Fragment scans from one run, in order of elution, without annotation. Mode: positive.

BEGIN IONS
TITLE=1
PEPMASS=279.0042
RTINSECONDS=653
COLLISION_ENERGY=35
237.935 100
204.936 45
260.971 22
149.065 15
237.047 13
238.952 8
166.979 7
260.176 6
221.161 4
END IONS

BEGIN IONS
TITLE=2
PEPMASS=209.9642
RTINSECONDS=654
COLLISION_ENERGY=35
191.933 100
194.131 33
168.969 17
192.969 6
END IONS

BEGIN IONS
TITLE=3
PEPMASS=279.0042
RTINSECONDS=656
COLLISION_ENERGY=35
237.893 100
204.925 43
260.914 20
149.097 15
236.942 15
238.954 8
167.020 7
221.191 5
END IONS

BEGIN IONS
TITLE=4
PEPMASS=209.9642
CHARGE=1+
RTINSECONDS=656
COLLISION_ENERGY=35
191.925 100
194.129 35
169.015 12
193.138 5
END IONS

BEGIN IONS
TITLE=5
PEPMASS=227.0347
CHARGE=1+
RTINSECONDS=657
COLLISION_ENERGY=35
209.058 100
155.022 9
169.131 9
210.972 7
210.072 6
185.991 6
END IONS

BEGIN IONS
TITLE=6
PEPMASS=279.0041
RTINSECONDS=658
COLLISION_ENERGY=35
237.760 100
204.902 32
260.824 18
149.095 11
238.899 9
167.050 6
END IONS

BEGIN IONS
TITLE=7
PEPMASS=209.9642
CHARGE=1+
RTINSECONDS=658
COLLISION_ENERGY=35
191.917 100
194.124 48
169.022 16
192.931 5
END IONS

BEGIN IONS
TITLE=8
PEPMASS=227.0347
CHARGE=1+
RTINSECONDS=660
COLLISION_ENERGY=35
209.048 100
210.088 12
169.153 11
211.104 10
186.075 8
191.168 5
155.046 5
181.097 4
END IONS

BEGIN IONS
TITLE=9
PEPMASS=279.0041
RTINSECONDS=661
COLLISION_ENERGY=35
237.920 100
204.896 40
261.010 19
236.996 19
149.105 14
238.980 9
166.979 8
235.168 4
END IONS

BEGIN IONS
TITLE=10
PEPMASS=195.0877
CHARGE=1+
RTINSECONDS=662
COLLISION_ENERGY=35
139.134 100
154.940 85
138.072 35
177.987 15
179.104 4
END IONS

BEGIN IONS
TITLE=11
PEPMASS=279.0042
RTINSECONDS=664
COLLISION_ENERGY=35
237.931 100
205.096 51
261.011 20
149.142 19
201.075 10
167.104 8
263.078 6
235.118 6
221.222 5
193.197 4
END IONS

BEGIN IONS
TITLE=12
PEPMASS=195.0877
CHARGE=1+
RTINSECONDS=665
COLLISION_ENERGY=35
139.071 100
154.974 80
138.076 41
178.103 23
152.134 6
172.885 5
END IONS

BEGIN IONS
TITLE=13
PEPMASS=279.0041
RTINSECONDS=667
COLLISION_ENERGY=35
237.831 100
204.841 52
260.797 22
149.118 19
255.730 8
235.144 7
166.949 6
263.198 4
END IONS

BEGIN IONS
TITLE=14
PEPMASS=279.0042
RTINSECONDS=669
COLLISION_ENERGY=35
237.844 100
204.880 71
260.961 33
149.006 23
235.146 9
201.097 9
167.104 5
193.047 4
END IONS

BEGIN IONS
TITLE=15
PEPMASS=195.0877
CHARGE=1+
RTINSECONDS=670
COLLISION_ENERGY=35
139.073 100
155.083 93
138.112 41
178.060 16
172.982 4
179.179 4
END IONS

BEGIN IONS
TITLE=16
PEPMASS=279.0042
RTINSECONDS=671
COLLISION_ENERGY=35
237.850 100
204.947 73
260.860 28
149.141 24
235.095 9
201.068 8
167.158 7
193.217 6
END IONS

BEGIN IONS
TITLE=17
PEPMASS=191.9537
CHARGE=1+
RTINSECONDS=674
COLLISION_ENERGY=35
176.960 100
177.960 6
END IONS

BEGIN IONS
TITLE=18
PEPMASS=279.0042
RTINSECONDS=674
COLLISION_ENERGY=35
237.876 100
205.074 59
149.129 25
261.040 18
235.019 9
201.005 8
167.077 7
263.029 7
221.189 7
193.141 4
END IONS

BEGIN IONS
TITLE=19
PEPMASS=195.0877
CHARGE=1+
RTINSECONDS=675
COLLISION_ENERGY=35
155.043 100
138.049 42
177.965 17
152.134 5
172.951 5
178.979 4
END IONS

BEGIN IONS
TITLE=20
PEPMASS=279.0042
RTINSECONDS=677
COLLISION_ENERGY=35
237.833 100
204.987 56
148.981 23
260.857 21
255.263 8
235.125 7
255.936 6
166.995 6
193.024 6
201.229 5
263.089 5
221.046 4
END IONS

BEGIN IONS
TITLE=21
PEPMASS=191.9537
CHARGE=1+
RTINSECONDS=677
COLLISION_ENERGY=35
176.998 100
END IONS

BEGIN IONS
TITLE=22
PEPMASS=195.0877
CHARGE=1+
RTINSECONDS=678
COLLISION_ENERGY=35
139.086 100
154.959 76
138.082 33
178.034 23
END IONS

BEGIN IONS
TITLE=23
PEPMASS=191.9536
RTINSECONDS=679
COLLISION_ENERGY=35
176.985 100
178.041 6
END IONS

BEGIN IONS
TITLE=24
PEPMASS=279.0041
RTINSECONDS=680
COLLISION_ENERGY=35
237.918 100
204.998 66
260.892 22
149.048 19
237.259 13
235.075 7
201.172 6
193.086 5
167.039 4
263.095 4
221.163 4
END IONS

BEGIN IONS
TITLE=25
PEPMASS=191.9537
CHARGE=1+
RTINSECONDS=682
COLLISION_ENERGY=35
176.997 100
END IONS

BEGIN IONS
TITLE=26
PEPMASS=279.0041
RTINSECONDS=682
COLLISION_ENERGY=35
237.829 100
204.989 69
260.848 28
149.119 23
167.093 12
201.111 11
255.799 10
235.246 6
255.118 5
263.108 5
193.139 4
END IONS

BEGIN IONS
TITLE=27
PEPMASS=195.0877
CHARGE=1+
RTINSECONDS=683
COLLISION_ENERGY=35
139.182 100
154.905 74
178.019 18
152.079 4
END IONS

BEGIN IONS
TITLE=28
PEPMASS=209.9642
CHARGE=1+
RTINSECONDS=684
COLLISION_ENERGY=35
193.032 100
191.945 95
191.198 74
194.068 14
194.970 11
179.160 5
169.038 4
END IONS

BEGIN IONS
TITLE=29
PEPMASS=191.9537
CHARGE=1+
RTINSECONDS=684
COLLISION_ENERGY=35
176.951 100
END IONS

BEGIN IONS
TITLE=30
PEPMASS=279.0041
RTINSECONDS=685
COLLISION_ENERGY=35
237.870 100
204.970 64
260.804 25
149.131 23
167.045 10
201.105 9
235.183 7
253.027 6
193.125 5
END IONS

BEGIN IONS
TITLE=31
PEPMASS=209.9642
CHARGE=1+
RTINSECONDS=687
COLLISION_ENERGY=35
193.032 100
191.962 97
191.212 80
194.103 15
195.084 12
169.030 4
179.045 4
END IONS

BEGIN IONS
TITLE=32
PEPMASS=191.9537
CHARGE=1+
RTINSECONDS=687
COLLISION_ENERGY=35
176.923 100
END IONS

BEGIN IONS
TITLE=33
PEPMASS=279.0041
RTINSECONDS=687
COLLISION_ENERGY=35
237.937 100
204.843 69
261.095 24
149.093 23
255.717 11
235.037 7
201.143 7
167.138 7
221.056 5
193.062 5
END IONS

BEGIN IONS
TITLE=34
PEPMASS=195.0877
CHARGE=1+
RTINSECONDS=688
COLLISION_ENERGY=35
139.071 100
155.072 76
138.101 35
178.100 16
152.088 5
179.098 4
END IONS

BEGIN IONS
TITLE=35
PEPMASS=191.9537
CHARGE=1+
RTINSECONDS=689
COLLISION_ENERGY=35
176.942 100
177.995 5
END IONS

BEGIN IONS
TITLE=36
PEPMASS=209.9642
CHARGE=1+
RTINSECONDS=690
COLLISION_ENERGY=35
191.908 100
194.069 37
169.009 12
209.964 8
193.068 5
194.989 4
END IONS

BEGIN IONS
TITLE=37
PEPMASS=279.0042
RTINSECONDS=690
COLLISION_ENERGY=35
237.853 100
204.966 80
260.883 24
149.103 20
167.004 9
221.181 8
235.040 7
201.148 6
193.099 6
263.072 5
END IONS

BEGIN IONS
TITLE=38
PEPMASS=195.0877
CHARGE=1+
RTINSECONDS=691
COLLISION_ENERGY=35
139.104 100
155.041 70
138.096 31
178.106 22
END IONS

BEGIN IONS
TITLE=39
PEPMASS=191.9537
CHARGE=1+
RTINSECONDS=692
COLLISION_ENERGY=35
176.980 100
177.977 6
END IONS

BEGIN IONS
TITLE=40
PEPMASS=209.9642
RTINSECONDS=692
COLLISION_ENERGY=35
191.888 100
194.158 40
169.042 11
193.008 5
END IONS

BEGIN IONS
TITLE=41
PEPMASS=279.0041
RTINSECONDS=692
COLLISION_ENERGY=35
237.778 100
204.918 60
149.115 19
261.077 15
235.108 8
167.050 8
201.143 6
221.230 4
END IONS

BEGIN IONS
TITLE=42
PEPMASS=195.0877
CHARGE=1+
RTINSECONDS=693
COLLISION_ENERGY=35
139.153 100
154.901 88
138.098 41
178.063 18
END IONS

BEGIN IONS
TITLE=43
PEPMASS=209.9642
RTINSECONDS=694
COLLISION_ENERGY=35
193.089 100
191.953 95
191.164 70
194.027 15
195.033 12
179.219 5
END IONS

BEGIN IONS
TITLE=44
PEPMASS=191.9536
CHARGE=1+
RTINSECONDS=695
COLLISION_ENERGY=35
176.927 100
END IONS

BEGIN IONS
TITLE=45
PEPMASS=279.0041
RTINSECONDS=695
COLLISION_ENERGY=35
238.004 100
204.889 80
260.890 32
149.055 21
167.146 13
193.214 8
235.155 7
201.136 7
251.124 6
263.114 5
END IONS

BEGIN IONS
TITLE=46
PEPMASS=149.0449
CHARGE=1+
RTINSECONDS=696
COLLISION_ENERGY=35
132.994 100
121.091 6
END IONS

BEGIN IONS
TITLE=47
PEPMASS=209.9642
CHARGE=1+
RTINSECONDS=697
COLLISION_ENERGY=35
191.903 100
193.069 88
191.087 59
194.089 14
195.072 9
END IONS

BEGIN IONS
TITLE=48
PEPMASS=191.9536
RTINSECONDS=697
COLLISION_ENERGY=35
177.076 100
END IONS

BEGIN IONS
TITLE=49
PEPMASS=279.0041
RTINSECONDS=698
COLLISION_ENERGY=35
237.913 100
205.017 61
261.038 27
149.072 20
201.168 7
235.199 6
167.023 6
263.157 5
221.141 5
END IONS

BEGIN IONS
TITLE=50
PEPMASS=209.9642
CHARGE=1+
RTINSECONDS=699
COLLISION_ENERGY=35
193.045 100
192.016 98
194.063 15
195.083 11
179.078 6
169.089 4
END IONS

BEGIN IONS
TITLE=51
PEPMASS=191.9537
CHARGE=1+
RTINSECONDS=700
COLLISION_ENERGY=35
176.959 100
END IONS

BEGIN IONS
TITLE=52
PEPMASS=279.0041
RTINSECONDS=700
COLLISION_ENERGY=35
237.833 100
204.838 72
260.968 20
149.152 19
235.186 8
255.727 7
201.167 7
221.045 6
193.107 6
167.205 5
263.135 4
206.988 4
END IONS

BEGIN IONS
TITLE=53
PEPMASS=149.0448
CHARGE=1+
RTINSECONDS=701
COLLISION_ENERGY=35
133.011 100
121.062 5
END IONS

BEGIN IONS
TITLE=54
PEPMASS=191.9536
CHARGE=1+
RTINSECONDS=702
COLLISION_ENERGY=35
176.980 100
177.944 5
END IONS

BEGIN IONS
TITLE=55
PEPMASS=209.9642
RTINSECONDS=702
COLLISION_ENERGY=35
191.919 100
194.050 41
168.912 11
192.992 6
END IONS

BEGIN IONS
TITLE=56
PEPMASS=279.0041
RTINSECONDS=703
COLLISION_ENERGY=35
238.017 100
204.857 86
149.053 23
260.871 22
167.118 11
193.040 9
235.077 8
201.178 6
263.081 6
END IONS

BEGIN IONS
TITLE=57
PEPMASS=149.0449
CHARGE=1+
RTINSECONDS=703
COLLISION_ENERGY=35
133.018 100
121.112 5
END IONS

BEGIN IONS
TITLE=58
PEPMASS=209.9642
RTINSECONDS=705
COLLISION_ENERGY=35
191.954 100
193.064 90
191.040 52
194.019 12
194.998 9
169.028 4
179.023 4
END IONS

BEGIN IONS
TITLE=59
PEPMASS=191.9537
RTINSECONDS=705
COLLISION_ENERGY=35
176.971 100
END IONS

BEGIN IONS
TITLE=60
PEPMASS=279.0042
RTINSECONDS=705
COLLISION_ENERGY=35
237.820 100
204.985 54
260.943 25
149.116 23
255.798 7
201.159 7
235.086 6
167.070 6
263.220 4
255.131 4
END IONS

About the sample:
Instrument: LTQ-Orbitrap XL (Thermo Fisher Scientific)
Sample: blank or medium control
Study: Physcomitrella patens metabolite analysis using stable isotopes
